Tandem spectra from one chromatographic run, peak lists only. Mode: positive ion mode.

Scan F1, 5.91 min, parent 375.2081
Very strong [70-100%]: m/z 221.1004; 357.2251; 358.2923
Medium [10-30%]: m/z 185.0833; 210.1600; 226.0584; 292.2513; 293.1700; 310.3446; 311.3659; 330.1326
Weak [0-10%]: m/z 172.1805; 206.1404; 208.1310; 234.1516; 276.2492; 304.3635; 308.2322

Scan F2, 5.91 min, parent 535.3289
Very strong [70-100%]: m/z 224.0830
Strong [30-70%]: m/z 207.0565
Medium [10-30%]: m/z 209.0533; 226.0794
Weak [0-10%]: m/z 125.0151; 128.9527; 165.9759; 179.0611; 181.0589; 208.0637; 213.1375; 313.0353; 318.2534; 334.2339; 394.3952; 434.7845; 479.1092; 530.0222

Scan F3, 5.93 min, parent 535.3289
Very strong [70-100%]: m/z 224.0248
Strong [30-70%]: m/z 294.2132
Medium [10-30%]: m/z 207.0240; 226.0296; 292.2418; 310.1638; 312.2083; 517.2856; 535.3303
Weak [0-10%]: m/z 209.0429; 225.1277; 276.2830; 477.3927; 503.2941; 518.2131

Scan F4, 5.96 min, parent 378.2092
Very strong [70-100%]: m/z 295.1014; 361.1751
Medium [10-30%]: m/z 208.0510; 360.2173
Weak [0-10%]: m/z 154.1207; 170.1482; 171.1405; 173.1231; 205.9938; 221.1343; 237.2269; 249.0836; 251.0375; 294.2045; 315.2523; 344.2480; 361.8975

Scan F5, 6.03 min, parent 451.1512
Very strong [70-100%]: m/z 433.2530
Medium [10-30%]: m/z 366.2411; 395.1436; 419.0264; 442.3875
Weak [0-10%]: m/z 224.1013; 225.9811; 235.0682; 249.1908; 266.1612; 375.0077; 387.1815; 391.0058; 392.2395; 393.2433; 415.2786; 416.5064; 434.1674

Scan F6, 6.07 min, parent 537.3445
Very strong [70-100%]: m/z 149.0443; 226.0798; 299.0606; 300.0612; 416.0354
Strong [30-70%]: m/z 209.0532; 224.0826; 281.0501; 282.0507
Medium [10-30%]: m/z 150.0435; 167.0555; 207.0562; 221.0832; 342.0177; 345.9752; 360.0296; 415.0346; 504.1017

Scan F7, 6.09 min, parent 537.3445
Very strong [70-100%]: m/z 223.9852; 519.9559
Strong [30-70%]: m/z 225.9838; 296.1879
Medium [10-30%]: m/z 207.0627; 294.1637; 312.3105; 504.0935
Weak [0-10%]: m/z 208.9998; 225.1342; 278.2756; 281.0591; 282.0267; 314.2169; 461.1700; 474.2613; 479.2359; 537.3381

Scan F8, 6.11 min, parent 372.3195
Very strong [70-100%]: m/z 354.2079
Strong [30-70%]: m/z 260.2007; 296.2892; 309.1870; 327.1873; 356.0991
Medium [10-30%]: m/z 221.0041; 259.2282; 277.1805; 295.2648; 314.1055; 334.1765; 355.0922
Weak [0-10%]: m/z 241.2234; 242.2170; 290.1495; 291.3247; 340.1650

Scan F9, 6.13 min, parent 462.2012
Very strong [70-100%]: m/z 444.3571
Strong [30-70%]: m/z 445.1968
Medium [10-30%]: m/z 224.0955; 398.9799; 402.2177; 403.9376; 417.4095; 418.3044; 430.3452; 443.3247
Weak [0-10%]: m/z 240.0517; 269.0903; 292.3357; 332.2604; 388.4295; 404.7756; 428.4732; 446.2807

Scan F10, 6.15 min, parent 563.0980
Very strong [70-100%]: m/z 503.0322
Medium [10-30%]: m/z 339.9548
Weak [0-10%]: m/z 381.3000; 503.7504; 505.3339; 544.3114; 545.3384

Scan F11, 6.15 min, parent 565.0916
Very strong [70-100%]: m/z 342.0191
Strong [30-70%]: m/z 340.0230; 505.0746
Weak [0-10%]: m/z 224.0827; 341.0262; 394.0066

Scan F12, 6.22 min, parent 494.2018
Very strong [70-100%]: m/z 449.0991
Strong [30-70%]: m/z 476.3951
Weak [0-10%]: m/z 123.0529; 306.2706; 332.1342; 364.1472; 373.3268; 431.1636; 433.9480; 435.1359; 436.1123; 449.9724; 450.9287; 457.8678; 459.3443; 465.0932; 475.4616; 477.3354

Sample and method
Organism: Mus musculus
Instrument: LTQ Orbitrap Velos
Preparation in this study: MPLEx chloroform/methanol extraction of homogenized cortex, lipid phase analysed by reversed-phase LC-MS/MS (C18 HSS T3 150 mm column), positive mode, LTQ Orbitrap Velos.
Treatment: wild-type West Nile virus
Method: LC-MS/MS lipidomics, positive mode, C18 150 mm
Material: brain cortex
Strain: C57BL/6J
Extract: MPLEx chloroform/methanol, lipid phase
Time: 1 days
Title: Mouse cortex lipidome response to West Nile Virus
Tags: omics, lipidomics, WNV
